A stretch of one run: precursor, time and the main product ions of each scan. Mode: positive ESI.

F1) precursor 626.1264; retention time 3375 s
149.0233 100
175.1329 86
227.2003 62
157.1223 43
233.1744 34
621.4186 31
447.2922 29
563.3750 26
294.2787 25
505.3340 24
389.2507 20
283.2623 20
280.2633 19
313.2026 19
309.2780 16
133.0860 15
167.0338 13
331.2120 13
266.2478 12
313.2718 11
135.1166 11
311.1883 10
564.3781 10
622.4222 9
159.1381 8
176.1360 8
311.2920 8
353.1266 8

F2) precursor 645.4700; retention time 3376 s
441.2911 100
253.1406 53
413.2655 45
347.1764 43
591.3955 32
259.2418 20
233.1744 19
385.2285 19
414.2687 16
389.2650 14
447.2925 13
505.3347 12
621.4155 12
563.3766 12
291.1139 11
361.2725 10
301.1406 10
254.1444 9
189.1635 9
283.2626 8
403.2404 7
308.2941 6
227.2003 6
637.3906 5
579.3487 5
313.1985 5
521.3058 5
423.2077 4

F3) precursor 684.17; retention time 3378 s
446.3836 100
177.1637 81
460.4048 66
361.2731 64
259.2417 64
496.2686 58
189.1637 36
175.1329 32
552.3312 30
497.2714 27
447.3874 26
362.2766 22
495.2654 20
359.0283 20
461.4084 19
260.2452 18
149.0233 17
553.3337 16
233.1744 14
178.1669 14
187.1116 14
679.4593 14
621.4183 13
440.2066 12
157.1221 12
447.2942 11
173.1320 11
505.3343 11

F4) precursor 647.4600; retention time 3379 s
647.4571 100
441.2913 25
347.1768 11
442.2942 8
591.3953 6
259.2418 4
385.2292 4
291.1139 4
592.3993 3
389.2693 3
361.2731 3
348.1797 3
189.1637 2
312.3260 2
403.2388 2
233.1742 2
645.4861 2
227.2000 2
621.4199 1
447.2913 1
443.2953 1
563.3800 1
505.3343 1
386.2312 1

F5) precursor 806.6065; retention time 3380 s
184.0733 100
59.0499 30
144.1747 15
86.0970 14
125.0000 6
57.0343 6
117.0912 6
185.0769 5
87.0446 5
71.0863 5
95.0860 5
81.0705 4

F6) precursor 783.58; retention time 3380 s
393.2970 100
413.2657 50
394.3004 25
414.2690 14
301.1407 9
563.3756 8
447.2924 8
737.5016 8
621.4178 8
679.4596 8
505.3339 8
233.1745 7
389.2507 6

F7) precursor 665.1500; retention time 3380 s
495.2654 100
551.3280 64
496.2684 44
552.3313 32
439.2024 30
607.3910 21
361.2729 19
259.2417 14
608.3940 11
440.2060 11
497.2720 9
553.3350 8
383.1399 5
362.2766 5
663.4533 4
311.2934 4

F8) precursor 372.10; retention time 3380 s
285.0092 100
129.0547 81
111.0444 60
286.0096 28
287.0068 20
355.0695 19
147.0651 14
268.9775 13
268.2631 12
299.0614 10
356.0698 8
130.0580 6
357.0674 6
343.0807 5
112.0477 4

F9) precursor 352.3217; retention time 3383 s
95.0861 100
81.0705 95
109.1015 59
69.0706 52
67.0550 50
57.0707 48
83.0861 45
71.0863 42
97.1017 35
123.1170 34
121.1014 25
135.1169 19
93.0704 18
107.0859 16
350.1862 16
85.1018 16
111.1171 14
55.0551 14
89.0603 13
149.1324 13
137.1326 12
133.1012 11
147.1167 10
161.1324 10
119.0857 10
130.1591 9
311.1899 9
97.0653 9

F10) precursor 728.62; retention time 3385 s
726.6238 100
488.3940 70
728.6105 57
474.3788 41
233.1744 35
236.1491 31
489.3976 31
393.2971 27
447.2925 26
470.3840 25
563.3758 22
621.4179 22
679.4588 21
456.3692 20
505.3340 20
389.2505 19
413.2643 18
475.3820 18
309.2785 13
695.4361 11
471.3881 11
340.3577 10
680.4615 10
637.3904 9
291.2155 9
331.2092 9
337.1043 9
622.4155 8

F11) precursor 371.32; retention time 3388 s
285.0093 100
129.0547 93
111.0444 59
286.0096 26
355.0693 19
287.0068 18
147.0652 16
268.9773 12
268.2630 12
299.0618 8
356.0697 8
130.0580 6
343.0800 5
357.0680 4
112.0478 4
266.9979 4

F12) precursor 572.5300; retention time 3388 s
299.2578 100
313.2733 95
537.4875 51
314.2766 24
538.4910 23
300.2610 23
182.1904 22
175.1329 15
283.2626 11
413.2660 11
535.4714 11
285.2423 8
311.2581 6
233.1743 6
536.4741 6
539.4946 5
227.2005 5
243.2316 4
570.3207 4

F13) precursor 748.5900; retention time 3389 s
413.2657 100
311.2942 46
227.2003 43
283.2630 22
413.3769 22
233.1744 21
301.1405 18
255.2320 16
621.4178 12
411.3616 12
737.5005 10
679.4588 10
505.3327 9
309.2784 9
447.2917 8
312.2971 8
338.3435 7
563.3776 7
264.2684 6
228.2035 6
738.5086 6
495.4391 6
307.2619 6
291.2159 5
695.4315 5
389.2499 5
284.2645 5
622.4167 5

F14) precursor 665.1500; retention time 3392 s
551.3283 100
495.2657 90
552.3315 51
607.3906 42
496.2689 35
439.2030 24
608.3946 23
361.2733 20
259.2419 14
553.3342 12
440.2064 8
663.4534 8
497.2721 7
609.3979 7
362.2764 5

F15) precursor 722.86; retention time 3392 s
495.2650 100
551.3278 90
233.1745 89
679.4593 49
413.2661 44
607.3912 44
563.3765 42
447.2920 41
621.4178 40
505.3341 37
486.3783 36
496.2693 34
552.3311 33
389.2505 31
474.3785 29
297.2576 26
383.3300 25
227.2003 25
292.2997 20
309.2788 20
608.3942 19
367.2676 18
622.4211 18
680.4652 18
291.2154 17
439.2013 17
472.4050 16
283.2627 15

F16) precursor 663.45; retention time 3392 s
551.3283 100
495.2654 88
552.3316 43
607.3909 42
496.2686 33
439.2029 23
608.3940 21
361.2733 12
663.4523 8
259.2418 8
553.3347 7
440.2061 7
497.2711 5
609.3990 5

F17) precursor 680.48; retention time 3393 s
495.2654 100
551.3282 78
496.2686 36
552.3314 34
607.3907 33
259.2418 21
361.2732 20
608.3947 15
439.2026 13
663.4528 7
189.1637 6
497.2714 6
553.3339 6
440.2066 4

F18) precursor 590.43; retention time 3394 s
239.1065 100
441.2961 76
175.1330 65
240.1097 62
299.2575 42
413.2651 36
233.1741 33
219.2104 32
523.4718 23
163.1480 22
310.3103 22
442.2993 22
283.2623 20
195.1226 19
237.2211 18
313.2729 17
255.2313 17
253.1405 17
177.1636 14
300.2612 13
227.2000 13
414.2678 13
505.3339 12
447.2929 12
524.4755 12
588.4686 12
563.3752 11
241.1177 11

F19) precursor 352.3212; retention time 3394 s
95.0860 100
81.0705 91
109.1015 62
69.0706 53
67.0549 50
57.0707 48
71.0863 43
83.0861 42
97.1016 34
123.1171 30
121.1014 22
135.1168 20
107.0861 17
130.1592 16
93.0704 16
55.0551 14
85.1017 14
111.1171 14
350.1857 13
137.1322 12
89.0604 11
161.1325 10
149.1325 10
147.1167 10
133.1015 10
335.2935 9
119.0859 9
59.0500 8

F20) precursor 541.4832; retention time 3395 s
59.0499 100
71.0862 28
57.0707 28
95.0860 26
81.0705 21
57.0343 19
69.0706 17
85.1017 17
299.2577 17
87.0446 17
109.1015 15
117.0912 15
83.0861 14
227.2004 12
97.1016 10
89.0602 9
123.1170 8
67.0550 8
115.0756 7
99.0809 7
150.1123 6
111.1171 6
149.0233 6
55.0551 5

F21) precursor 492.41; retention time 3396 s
149.0232 100
207.1014 78
353.1273 39
149.1324 32
219.2106 28
265.9616 24
413.3226 23
313.2015 20
167.0342 19
163.1481 19
210.1854 18
165.0910 18
205.1950 18
335.1159 17
175.1328 15
241.0010 14
237.2206 14
153.1273 14
139.1117 13
266.9599 13
191.1793 13
447.2908 12
208.1044 12
222.9912 11
417.2487 10
177.1637 10
354.1310 10
413.2649 10

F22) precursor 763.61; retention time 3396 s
393.2967 100
374.3021 76
233.1743 47
679.4589 34
255.2313 33
227.1998 31
447.2928 29
563.3749 29
338.3404 28
621.4200 28
737.4984 27
579.3507 26
505.3341 25
283.2605 24
394.3014 21
637.3926 20
321.3141 20
389.2523 19
738.4998 19
256.2626 18
309.2771 18
509.4525 18
695.4376 18
307.2624 16
284.2940 16
685.4295 16
753.4734 16
463.2637 15

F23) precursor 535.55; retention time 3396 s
282.2786 100
299.0611 74
219.2104 53
149.1325 37
281.2948 27
163.1479 26
237.2208 25
413.2660 19
264.2685 18
353.1268 18
299.3056 16
191.1792 15
153.1271 15
177.1639 15
344.9765 14
300.0601 14
355.0698 13
285.0092 12
175.1330 12
257.2465 12
149.0445 12
220.2130 12
167.1430 12
278.2840 12
457.3481 10
167.0554 10
335.1152 10
151.1480 10

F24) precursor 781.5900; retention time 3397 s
393.2970 100
413.2657 50
233.1746 11
737.5009 8
227.2003 8
679.4605 8
301.1410 8
621.4187 7
563.3766 6
447.2924 6
509.4554 6
505.3338 6
255.2316 5
523.4714 5
551.3264 5
495.2657 4
537.4872 4

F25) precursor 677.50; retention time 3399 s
338.3412 100
321.3147 60
303.3040 51
233.1743 43
340.3562 41
339.3450 31
621.4184 23
505.3343 22
563.3773 20
239.1064 20
549.3123 19
605.3743 19
447.2924 18
304.3076 17
322.3181 16
283.2615 16
264.2687 15
282.2787 14
389.2508 14
255.2316 13
565.2919 12
637.3914 11
227.2003 11
259.2419 10
521.3063 10
393.2978 10
309.2780 10
579.3514 10

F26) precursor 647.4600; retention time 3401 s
647.4570 100
441.2911 24
347.1765 12
442.2945 9
591.3956 8
259.2417 6
389.2678 5
385.2282 5
239.1065 4
291.1145 4
592.3986 3
233.1744 3
348.1796 3
361.2731 3
189.1640 3
312.3252 2
621.4125 2
260.2453 2
563.3755 2
403.2406 2
447.2918 2
227.2000 2
505.3353 1
479.2743 1
386.2305 1
390.2682 1
308.2928 1
255.2310 1

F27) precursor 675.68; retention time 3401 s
338.3409 100
303.3041 60
321.3145 60
233.1745 29
339.3443 28
340.3564 20
239.1065 19
322.3178 17
304.3074 15
673.3377 13
283.2615 12
565.2911 10
505.3371 10
621.4172 10
255.2315 9
227.2002 9
563.3781 8
447.2930 7
233.2252 7
291.2147 7
268.2628 7
198.1847 6
247.2413 6
191.1792 6
521.3076 6
393.2993 6
282.2786 6
637.3921 6

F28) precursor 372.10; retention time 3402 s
285.0092 100
129.0547 92
111.0443 66
286.0094 29
355.0694 19
287.0068 18
147.0650 17
268.2630 14
268.9772 13
299.0611 9
356.0695 8
130.0581 7
343.0803 6
112.0476 5
357.0677 5

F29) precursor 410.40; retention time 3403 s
149.0233 100
150.0266 13
167.0338 10

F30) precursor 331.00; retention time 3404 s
98.9846 100
102.1281 20
174.9920 7
176.9890 6
95.0860 5

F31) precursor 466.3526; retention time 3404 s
74.0607 100
76.0763 96
74.0971 90
149.0233 82
71.0863 35
57.0707 29
89.0603 19
130.1590 15
85.1018 15
56.0503 14
95.0860 14
59.0500 13
69.0706 13
81.0705 13
76.0400 12
58.0660 12
83.0862 10
109.1014 8
97.1016 8
135.1168 7
121.1013 7
167.0343 6
133.0859 5
67.0550 5
123.1169 5
75.1003 5
75.0641 5
107.0860 5

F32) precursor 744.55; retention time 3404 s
184.0733 100
149.0233 45
117.0913 32
115.0756 23
109.1015 21
603.5347 19
121.1014 15
135.1168 15
175.1330 12
265.2520 11
604.5385 10
149.1325 10
123.1170 8
111.1172 7
308.2943 7
157.1223 7
167.0338 7
107.0859 6
247.2419 5
413.2649 5
133.0859 5
163.1480 5
339.2887 5
233.1744 5
125.0001 5

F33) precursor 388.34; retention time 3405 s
129.0547 100
111.0444 59
147.0651 35
133.0859 25
285.0092 22
355.0695 18
177.1121 7
130.0580 7
356.0697 7
286.0095 6
357.0675 5
313.2038 5
149.0233 4
299.0613 4
112.0477 4

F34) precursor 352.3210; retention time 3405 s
95.0860 100
81.0704 96
109.1015 58
69.0706 57
67.0549 52
57.0707 48
83.0861 46
71.0863 38
97.1017 32
123.1170 29
121.1013 22
135.1168 17
107.0859 17
93.0704 17
130.1592 16
55.0551 15
85.1017 15
89.0602 14
149.1326 13
137.1325 12
111.1171 11
133.1011 11
350.1861 11
79.0549 9
97.0652 8
161.1322 8
147.1168 8
119.0857 8

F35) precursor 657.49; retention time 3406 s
233.1744 100
283.2628 56
505.3336 52
563.3761 46
447.2920 46
313.2730 43
227.2000 42
621.4167 41
389.2513 37
655.3849 35
299.2576 34
309.2781 33
413.2653 33
266.1721 29
291.2157 24
497.3831 24
313.2024 20
331.2127 17
311.2938 17
551.5038 17
234.1774 16
251.1844 14
367.2691 14
523.4717 13
341.3047 13
579.3505 13
311.2578 12
307.2627 12

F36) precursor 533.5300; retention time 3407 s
413.2653 100
219.2105 40
414.2691 32
301.1405 28
149.1325 25
237.2210 23
175.1329 19
163.1480 19
353.1273 12
157.1222 11
153.1274 11
191.1792 11
415.2745 9
264.2686 9
167.1429 9
531.3870 9
335.1169 8
313.2041 8
177.1635 8
299.0605 8
278.2842 7
233.1737 7
253.1406 7
227.2004 6
302.1440 5
149.0232 5
341.2361 5
311.1884 5

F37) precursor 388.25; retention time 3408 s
129.0547 100
111.0444 57
147.0651 35
133.0860 22
285.0093 21
355.0695 18
130.0580 7
356.0699 7
177.1121 6
299.0616 5
286.0097 5
357.0677 5

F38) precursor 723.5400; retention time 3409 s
495.2654 100
175.1330 96
184.0733 55
233.1744 50
157.1223 45
621.4181 45
447.2927 43
551.3278 42
679.4589 41
496.2687 40
563.3768 39
505.3340 37
389.2505 30
413.2658 27
486.3768 27
297.2570 22
552.3323 21
439.2033 18
474.3792 18
236.1488 16
313.2729 15
680.4648 15
292.2994 15
472.4079 15
227.2007 14
313.1999 13
331.2097 13
173.1319 12

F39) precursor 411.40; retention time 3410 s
301.1407 100
149.0233 32
189.0159 27
171.0053 19
150.0267 16
409.1826 12
149.1324 7
123.1170 4

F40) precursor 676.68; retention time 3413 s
338.3412 100
321.3146 56
303.3043 53
233.1744 34
340.3568 29
339.3447 25
304.3072 14
621.4191 14
322.3181 12
255.2315 12
563.3789 11
283.2614 11
505.3352 11
239.1066 11
447.2911 10
282.2786 9
227.2003 9
565.2903 8
389.2506 8
191.1795 7
247.2417 7
309.2786 7
205.1956 7
291.2119 7
264.2682 7
579.3499 7
268.2627 6
549.3112 6

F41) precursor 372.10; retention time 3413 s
285.0092 100
129.0546 94
111.0443 69
286.0094 29
287.0067 20
355.0691 18
147.0650 15
268.2630 13
268.9773 12
299.0610 8
356.0696 7
130.0581 7
343.0807 6
112.0477 6
358.1046 5
357.0677 5

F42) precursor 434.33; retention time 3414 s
149.0233 100
133.0859 14
167.0338 10
150.0265 8

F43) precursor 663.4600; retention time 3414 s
495.2654 100
496.2686 36
551.3280 35
439.2028 25
361.2731 16
552.3313 16
259.2417 12
440.2063 8
607.3904 7
497.2719 5

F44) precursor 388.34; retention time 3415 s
129.0547 100
111.0444 55
285.0093 50
355.0695 42
147.0651 36
299.0612 25
223.0635 22
133.0859 21
225.0426 20
356.0700 17
286.0094 13
357.0678 11
167.0555 10
287.0070 8
300.0619 7
130.0581 6
177.1121 6
268.9775 6
149.0233 5
313.2041 5
112.0477 4

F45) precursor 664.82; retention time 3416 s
495.2653 100
496.2685 40
551.3279 31
361.2731 30
439.2027 29
259.2417 22
552.3311 17
497.2722 9
440.2057 9
362.2761 7
607.3913 6
383.1396 6
311.2935 6
233.1743 6
227.2005 5
260.2447 4

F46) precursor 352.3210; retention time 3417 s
95.0860 100
81.0704 92
109.1014 61
69.0706 55
57.0707 54
67.0549 50
83.0861 49
71.0862 42
97.1016 35
123.1169 30
121.1013 23
135.1168 17
107.0858 17
85.1017 17
93.0704 16
130.1590 15
55.0550 15
111.1171 14
89.0602 13
350.1860 12
137.1324 11
149.1324 11
133.1011 11
97.0652 8
119.0857 8
161.1323 8
147.1168 8
141.1273 8

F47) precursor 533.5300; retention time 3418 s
413.2653 100
414.2688 33
219.2105 31
301.1406 27
149.1325 20
237.2211 19
163.1479 14
175.1331 12
531.3819 10
153.1273 8
353.1267 8
167.1431 7
313.2043 7
191.1795 7
157.1221 7
177.1639 6
299.0622 6
341.2360 6
181.1584 5
415.2755 5
302.1444 5
233.1736 4
311.1882 4
227.1999 4

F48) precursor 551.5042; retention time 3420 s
59.0499 100
57.0707 36
95.0860 32
71.0862 32
81.0705 29
83.0861 27
69.0706 27
109.1014 21
85.1017 20
97.1016 20
57.0343 19
87.0446 17
117.0912 16
67.0549 13
121.1013 11
123.1171 10
115.0756 10
135.1168 10
89.0602 9
55.0551 8
99.0809 8
111.1171 7
149.1324 7
107.0858 6
130.1591 6
93.0703 6
97.0653 5
278.2831 4

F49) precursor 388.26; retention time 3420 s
129.0547 100
111.0443 55
147.0651 39
285.0092 35
355.0694 33
133.0859 24
356.0697 12
286.0097 10
299.0613 9
357.0673 8
130.0580 7
223.0635 7
177.1121 6
287.0070 6
225.0426 6
313.2038 5
268.9777 4

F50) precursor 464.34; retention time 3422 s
149.0233 100
359.0277 42
389.2175 22
385.2924 20
313.2025 19
360.0280 18
361.0253 15
135.1166 13
133.0860 12
167.0339 12
149.1324 9
328.1812 9
331.2135 8
299.0605 7
225.0425 7
165.0912 7
217.0362 7
209.0832 6
167.0556 6
173.0105 6
150.0268 5
163.1477 5
390.2226 5
174.9899 5
386.2211 5
189.0056 5
149.0435 5
311.1877 5

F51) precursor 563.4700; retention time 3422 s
413.2658 100
414.2691 32
301.1405 23
290.2839 21
563.4649 21
173.0785 11
282.2789 10
310.3105 8
278.2842 7
171.0991 5
175.1330 5
299.2580 5
264.2682 5
302.1439 5
415.2712 5
219.2104 5
291.2872 4

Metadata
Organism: Theonella swinhoei
Instrument: Q Exactive
Preparation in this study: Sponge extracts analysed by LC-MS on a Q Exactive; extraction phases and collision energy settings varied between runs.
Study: Theonella swinhoei (white chemotype)
Accession: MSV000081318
